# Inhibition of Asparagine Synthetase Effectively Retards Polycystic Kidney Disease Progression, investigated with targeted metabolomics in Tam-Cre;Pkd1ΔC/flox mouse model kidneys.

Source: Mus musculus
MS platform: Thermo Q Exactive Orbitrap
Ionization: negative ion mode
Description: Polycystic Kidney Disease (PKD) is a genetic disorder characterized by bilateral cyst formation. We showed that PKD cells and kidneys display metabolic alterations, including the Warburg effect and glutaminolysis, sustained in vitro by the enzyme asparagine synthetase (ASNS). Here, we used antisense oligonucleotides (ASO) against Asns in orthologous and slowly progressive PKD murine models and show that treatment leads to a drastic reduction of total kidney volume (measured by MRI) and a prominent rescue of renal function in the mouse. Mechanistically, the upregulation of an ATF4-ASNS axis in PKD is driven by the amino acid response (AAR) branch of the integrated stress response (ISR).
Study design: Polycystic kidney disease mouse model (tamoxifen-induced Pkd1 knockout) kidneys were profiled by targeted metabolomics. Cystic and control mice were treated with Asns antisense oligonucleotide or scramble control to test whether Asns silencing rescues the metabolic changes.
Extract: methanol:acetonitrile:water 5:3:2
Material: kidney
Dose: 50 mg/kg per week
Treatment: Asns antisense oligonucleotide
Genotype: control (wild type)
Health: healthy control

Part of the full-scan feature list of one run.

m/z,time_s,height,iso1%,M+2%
109.041,8,1.2e5,-,-
69.009,8,1.2e5,-,-
94.981,8,1.1e5,-,-
85.004,9,1.6e5,-,-
116.035,9,9.0e4,-,-
121.030,9,8.5e4,-,-
112.986,9,1.5e5,-,-
69.009,10,1.3e5,-,-
103.004,10,1.4e5,-,-
89.024,10,1.9e5,-,-
86.025,10,1.7e5,-,-
94.981,10,1.1e5,-,-
127.001,11,2.6e5,-,-
121.030,11,9.0e4,-,-
134.895,11,1.5e5,-,-
80.917,12,3.9e5,-,-
99.020,12,1.4e5,-,-
127.001,12,2.8e5,-,-
129.056,12,7.5e4,-,-
97.041,13,1.6e5,-,-
69.009,13,1.2e5,-,-
109.041,13,1.1e5,-,-
75.009,13,3.8e5,-,-
86.025,13,1.6e5,-,-
69.009,14,1.3e5,-,-
74.025,14,2.8e5,-,-
89.024,14,2.0e5,-,-
85.004,14,1.6e5,-,-
194.906,14,3.6e5,-,-
112.986,14,1.5e5,-,-
126.965,14,4.8e5,-,-
80.917,15,4.1e5,-,-
103.004,15,1.6e5,-,-
134.895,15,1.3e5,-,-
112.986,15,1.6e5,-,-
121.030,15,9.3e4,-,-
127.001,15,2.6e5,-,-
83.025,16,8.0e5,-,-
127.001,16,2.7e5,-,-
134.895,16,1.6e5,-,-
112.986,17,1.6e5,-,-
155.002,17,7.6e4,-,-
99.020,17,1.4e5,-,-
106.041,17,8.4e4,-,-
83.025,17,8.1e5,-,-
75.009,17,4.2e5,-,-
115.051,17,3.0e5,-,-
85.004,17,1.7e5,-,-
109.041,17,1.1e5,-,-
72.993,17,9.5e4,-,-
95.025,17,7.3e4,-,-
74.025,17,3.0e5,-,-
103.004,17,1.5e5,-,-
98.025,18,3.1e5,-,-
74.025,18,2.8e5,-,-
126.965,19,4.8e5,-,-
80.917,19,3.9e5,-,-
134.895,19,1.8e5,-,-
69.009,19,1.5e5,-,-
106.041,19,9.1e4,-,-
141.017,19,3.1e5,-,-
121.030,19,9.0e4,-,-
126.965,20,4.8e5,-,-
94.981,20,1.1e5,-,-
121.030,20,9.5e4,-,-
127.001,21,2.7e5,-,-
112.986,21,1.5e5,-,-
89.024,21,2.0e5,-,-
109.041,22,1.2e5,-,-
68.014,22,2.9e5,-,-
99.020,22,1.4e5,-,-
109.041,22,1.1e5,-,-
69.009,23,1.3e5,-,-
74.025,23,2.8e5,-,-
83.025,24,8.4e5,-,-
112.986,24,1.6e5,-,-
134.895,24,1.2e5,-,-
103.004,24,1.2e5,-,-
89.024,24,1.9e5,-,-
69.009,25,1.4e5,-,-
72.993,25,9.7e4,-,-
85.004,25,1.6e5,-,-
106.041,25,9.4e4,-,-
127.001,26,2.8e5,-,-
75.009,26,4.0e5,-,-
112.986,26,1.4e5,-,-
74.025,26,2.6e5,-,-
99.020,26,1.4e5,-,-
127.001,27,2.9e5,-,-
177.968,27,1.2e5,-,-
127.001,29,2.7e5,-,-
112.986,29,1.7e5,-,-
85.004,29,1.7e5,-,-
177.968,29,1.3e5,-,-
75.009,29,3.8e5,-,-
83.025,30,8.3e5,-,-
127.001,30,2.7e5,-,-
235.974,30,2.8e5,-,-
174.955,30,1.6e5,-,-
234.976,30,7.2e5,6,38
220.960,30,2.6e5,6,36
112.986,31,1.4e5,-,-
176.970,31,9.4e4,-,-
115.051,32,3.1e5,-,-
218.958,32,7.1e4,-,-
280.450,32,2.6e5,-,-
653.155,32,2.3e5,25,-
289.068,32,1.6e5,-,-
369.590,32,1.4e5,-,-
610.113,32,1.1e5,-,-
281.448,32,8.7e4,-,-
326.074,32,9.4e5,28,-
253.998,32,8.5e5,6,5
68.014,32,2.7e5,-,-
87.009,32,1.5e5,-,-
83.025,33,8.7e5,-,-
296.938,33,1.9e5,-,-
281.933,33,1.8e5,-,-
314.927,33,1.7e5,-,-
247.441,33,1.6e5,-,-
69.009,33,1.5e5,-,-
328.943,33,1.5e5,-,-
498.878,33,1.5e5,-,-
556.902,33,1.1e5,-,-
364.876,33,1.0e5,-,-
65.015,33,8.8e4,-,-
444.923,33,8.6e4,-,-
293.943,33,7.0e5,-,-
310.954,33,4.8e5,-,-
494.886,33,4.5e5,-,-
496.881,33,4.0e5,-,-
230.530,33,3.3e5,-,-
304.553,33,3.2e5,23,-
184.955,33,2.4e5,-,-
250.932,33,2.3e5,-,-
158.960,33,2.1e5,-,-
206.943,33,2.0e5,-,-
495.883,33,1.9e5,-,-
362.880,33,1.5e5,-,-
554.907,33,1.5e5,-,-
312.953,33,1.3e5,-,-
686.913,33,1.2e5,-,-
400.827,33,1.2e5,-,-
95.025,33,1.1e5,-,-
688.909,33,1.1e5,-,-
460.949,33,9.3e4,-,-
188.934,33,8.9e4,-,-
116.949,33,8.8e4,-,-
249.935,33,7.7e4,-,-
271.057,33,7.3e4,-,-
98.956,33,4.9e5,-,-
402.995,33,3.7e5,-,-
279.937,33,3.2e5,-,-
157.014,33,2.4e5,-,-
247.438,33,2.3e5,-,-
241.002,33,2.0e5,-,-
579.027,33,1.9e5,-,-
290.945,33,1.8e5,-,-
592.853,33,1.8e5,37,74
280.949,33,1.3e5,-,-
276.558,33,1.3e5,-,-
667.064,33,1.2e5,-,-
235.046,33,1.1e5,-,-
158.939,33,1.0e5,-,-
348.899,33,1.0e5,-,-
336.628,33,8.6e4,-,-
506.992,33,8.5e4,-,-
497.065,33,8.3e4,-,-
210.992,33,4.0e5,-,-
345.905,33,3.0e5,-,-
240.896,33,2.5e5,-,-
264.018,33,1.7e5,-,-
213.002,33,1.6e5,-,-
338.989,33,1.3e5,-,-
427.505,33,1.3e5,-,-
325.520,33,1.2e5,-,-
442.959,33,1.1e5,-,-
189.932,33,1.1e5,-,-
632.989,33,9.3e4,-,-
405.994,33,9.0e4,-,-
420.956,33,8.7e4,-,-
631.994,33,7.9e4,-,-
348.001,33,7.2e4,-,-
254.982,34,7.5e5,-,-
235.987,34,6.4e5,-,-
329.052,34,6.3e5,17,-
426.507,34,3.0e5,37,-
130.051,34,2.8e5,-,-
182.997,34,2.0e5,-,-
477.141,34,1.9e5,48,-
371.538,34,1.8e5,-,-
358.571,34,1.8e5,-,-
535.084,34,1.8e5,42,-
304.061,34,1.8e5,-,-
217.035,34,1.7e5,-,-
356.062,34,1.1e5,-,-
310.531,34,1.1e5,-,-
156.030,34,1.1e5,-,-
272.089,34,1.0e5,-,-
270.977,34,1.0e5,-,-
